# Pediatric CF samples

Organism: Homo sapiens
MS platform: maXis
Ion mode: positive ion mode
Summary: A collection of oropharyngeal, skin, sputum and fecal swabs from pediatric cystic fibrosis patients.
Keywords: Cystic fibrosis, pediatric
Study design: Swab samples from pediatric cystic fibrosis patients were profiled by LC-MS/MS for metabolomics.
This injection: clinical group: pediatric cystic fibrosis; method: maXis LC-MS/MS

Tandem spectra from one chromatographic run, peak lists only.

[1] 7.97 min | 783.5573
[184.0754,9]
[355.2814,100]
[356.2831,31]
[451.2675,23]
[452.2677,5]

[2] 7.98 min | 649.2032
[149.0599,12]
[337.1029,100]
[338.1082,15]
[365.1342,5]
[527.1689,5]
[647.4120,5]
[649.2026,77]

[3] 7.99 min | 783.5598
[177.1113,4]
[184.0710,34]
[291.2299,4]
[306.8531,4]
[355.2806,100]
[356.2858,27]
[365.1433,7]
[369.4576,4]
[445.2359,7]
[451.2671,24]
[452.2662,14]
[497.2711,10]
[780.5478,5]
[781.5181,8]

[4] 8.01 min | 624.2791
[105.0319,7]
[163.0755,50]
[164.0786,9]
[311.2524,16]
[312.2576,5]
[337.1032,100]
[338.1090,22]

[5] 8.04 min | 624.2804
[105.0333,11]
[163.0744,100]
[164.0789,10]
[177.1095,7]
[311.2543,15]
[337.1026,68]
[338.1072,8]
[411.3572,6]
[429.3765,5]

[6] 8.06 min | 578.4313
[117.0912,10]
[175.1353,11]
[233.0763,11]
[261.1120,20]
[262.1121,16]
[311.2560,10]
[314.2816,9]
[337.1007,44]
[338.1059,15]
[365.1364,43]
[365.2875,9]
[366.1390,24]
[397.3445,100]
[398.3521,26]
[483.3683,16]
[568.3799,9]
[575.4075,49]
[576.4081,38]

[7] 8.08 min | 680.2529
[337.1031,60]
[338.1067,14]
[365.1340,100]
[366.1359,22]
[677.4908,4]

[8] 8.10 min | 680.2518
[337.1035,45]
[338.1076,11]
[365.1351,100]
[366.1381,24]
[677.4818,6]

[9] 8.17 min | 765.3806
[337.1028,20]
[451.2648,100]
[452.2689,25]
[453.2714,7]

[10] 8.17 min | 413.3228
[85.0991,5]
[121.0643,6]
[131.0853,7]
[135.1184,5]
[142.0773,5]
[147.1181,9]
[152.0263,5]
[157.0995,8]
[159.1200,5]
[164.1509,5]
[175.0062,5]
[175.1074,7]
[177.1246,4]
[209.1356,5]
[213.1652,6]
[276.2708,6]
[411.3666,8]
[413.3230,100]

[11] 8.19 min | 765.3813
[337.1044,26]
[338.1063,6]
[451.2655,100]
[452.2694,26]
[453.2721,5]

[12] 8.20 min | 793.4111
[184.0713,18]
[337.1059,12]
[365.1339,64]
[366.1393,8]
[369.2978,9]
[451.2667,100]
[452.2687,25]
[453.2668,7]
[479.2538,5]
[605.5462,5]

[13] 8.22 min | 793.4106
[184.0710,7]
[185.0768,8]
[337.1028,6]
[365.1322,44]
[366.1396,16]
[451.2648,100]
[452.2816,12]
[477.2473,5]
[479.2545,5]
[605.5453,15]
[606.5545,6]
[789.5001,4]

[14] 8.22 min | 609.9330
[117.0887,57]
[145.0986,10]
[165.0887,10]
[175.1301,49]
[233.0859,14]
[233.1732,36]
[255.1536,17]
[309.2278,14]
[313.1899,11]
[325.1989,19]
[337.1026,27]
[365.1362,16]
[395.3662,100]
[396.3691,41]
[397.3799,11]
[407.3016,13]
[607.3807,17]
[608.3053,12]

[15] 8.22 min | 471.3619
[109.1011,8]
[149.0607,15]
[161.1324,7]
[164.9215,9]
[171.1099,9]
[177.0596,14]
[180.0132,8]
[187.1445,8]
[207.0654,8]
[217.0723,7]
[257.1827,7]
[261.1054,9]
[262.1148,7]
[275.1644,9]
[294.1342,8]
[453.3354,10]
[467.1648,9]
[471.3599,100]

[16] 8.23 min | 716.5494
[89.0611,62]
[117.0892,18]
[133.0857,100]
[177.1125,73]
[184.0735,76]
[191.1009,18]
[197.2271,14]
[203.0584,14]
[221.1422,14]
[239.1462,19]
[285.2728,23]
[329.2982,18]
[337.1051,26]
[353.2129,20]
[365.1461,14]
[699.5303,33]
[700.5317,31]
[716.5490,46]

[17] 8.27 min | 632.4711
[89.0600,38]
[133.0854,100]
[134.1109,46]
[135.0820,46]
[177.1071,43]
[193.1227,44]
[287.2265,37]
[333.2761,55]
[335.2252,42]
[337.1032,76]
[341.1888,39]
[365.1295,36]
[396.3879,36]
[422.3402,36]
[432.3732,35]
[447.2470,62]
[629.4570,44]
[630.3965,39]

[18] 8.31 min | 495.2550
[79.0595,5]
[133.0848,5]
[223.1214,4]
[227.1453,4]
[235.0610,4]
[243.0933,4]
[252.0468,6]
[327.0670,12]
[355.1826,5]
[383.1314,49]
[383.3274,4]
[384.1331,11]
[439.1914,87]
[440.2020,10]
[441.1989,6]
[477.3335,8]
[493.3390,8]
[495.2539,100]

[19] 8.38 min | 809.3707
[184.0718,7]
[337.1042,21]
[495.2536,100]
[496.2617,25]
[497.2677,6]

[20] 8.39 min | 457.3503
[93.0692,7]
[105.0372,12]
[109.1027,15]
[111.1093,6]
[121.0643,14]
[121.1043,10]
[135.1190,12]
[137.1331,10]
[145.1085,8]
[149.1310,8]
[159.1150,8]
[163.1070,6]
[167.0348,7]
[185.1355,10]
[245.1575,6]
[289.2495,6]
[409.3391,7]
[457.3469,100]

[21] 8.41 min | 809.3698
[146.9787,5]
[184.0709,26]
[337.1043,22]
[338.1108,7]
[365.1302,8]
[465.3315,6]
[495.2565,100]
[496.2619,22]
[497.2653,5]

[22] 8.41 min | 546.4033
[121.1039,5]
[156.1118,4]
[165.0941,9]
[181.0483,7]
[206.9938,5]
[209.1222,5]
[211.0488,5]
[217.1565,5]
[233.0722,7]
[239.2274,5]
[245.1994,4]
[289.2474,4]
[291.2052,4]
[337.1033,64]
[338.1087,7]
[451.3854,4]
[497.3073,5]
[546.4052,100]

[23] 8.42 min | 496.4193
[89.0612,20]
[97.0642,6]
[105.0406,6]
[133.0851,28]
[147.0519,5]
[177.1132,12]
[207.0479,6]
[213.0668,5]
[269.1394,9]
[329.0850,19]
[365.1905,14]
[383.1348,7]
[385.1428,38]
[386.1534,5]
[441.2066,100]
[442.2104,17]
[493.3223,7]
[494.3286,15]

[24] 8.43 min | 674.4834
[105.0326,8]
[111.0815,11]
[133.0833,9]
[135.1186,7]
[138.0901,17]
[149.0615,8]
[156.1024,31]
[163.0770,22]
[184.0735,37]
[337.1006,26]
[365.1352,56]
[494.4234,38]
[512.4289,100]
[513.4344,40]
[514.4179,10]
[615.4280,36]
[616.4310,7]
[671.4564,7]

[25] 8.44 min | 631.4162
[105.0345,8]
[133.0882,16]
[135.1136,11]
[163.0704,9]
[189.1076,9]
[197.2308,8]
[277.2127,11]
[295.2206,10]
[297.2020,8]
[317.2407,10]
[337.1019,26]
[365.1353,32]
[375.1756,8]
[425.3345,9]
[449.3347,8]
[484.3081,9]
[629.3828,9]
[631.4185,100]

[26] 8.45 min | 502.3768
[119.0529,2]
[119.0839,6]
[149.0989,3]
[164.0858,2]
[177.1258,3]
[195.1155,2]
[213.0716,3]
[223.0207,3]
[229.0509,2]
[245.1387,2]
[263.0174,2]
[276.1686,2]
[357.0258,3]
[449.3044,2]
[474.3613,2]
[479.2980,3]
[500.3495,4]
[502.3787,100]

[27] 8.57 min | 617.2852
[126.0640,7]
[149.0975,7]
[151.0003,6]
[187.1092,7]
[203.0506,6]
[231.2039,6]
[247.1719,7]
[317.1736,10]
[337.1050,12]
[396.0585,6]
[431.1133,11]
[489.1469,7]
[520.3914,6]
[555.3425,6]
[561.2275,10]
[615.2934,9]
[615.4200,42]
[617.2775,100]

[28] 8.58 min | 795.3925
[135.1082,4]
[184.0709,38]
[215.1314,8]
[217.1004,8]
[265.1655,5]
[271.1686,6]
[337.1041,35]
[427.3573,4]
[430.3813,5]
[481.2747,100]
[482.2747,25]
[601.3149,21]
[607.5408,6]
[733.4959,4]
[793.3000,4]

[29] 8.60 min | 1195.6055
[101.0623,4]
[482.2825,4]
[601.3069,28]
[602.3169,7]
[617.2916,100]
[617.3895,6]
[618.2834,31]
[619.2831,9]
[633.3420,5]
[768.3912,4]
[1193.8407,4]

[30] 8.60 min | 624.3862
[135.1159,14]
[162.9795,19]
[180.9891,41]
[198.9974,26]
[234.9976,37]
[237.0500,21]
[244.9810,15]
[255.0623,10]
[262.9942,100]
[263.9991,10]
[275.0710,11]
[293.1163,9]
[311.2901,9]
[319.0541,19]
[337.0976,22]
[411.3671,14]
[449.1892,8]
[622.0704,10]
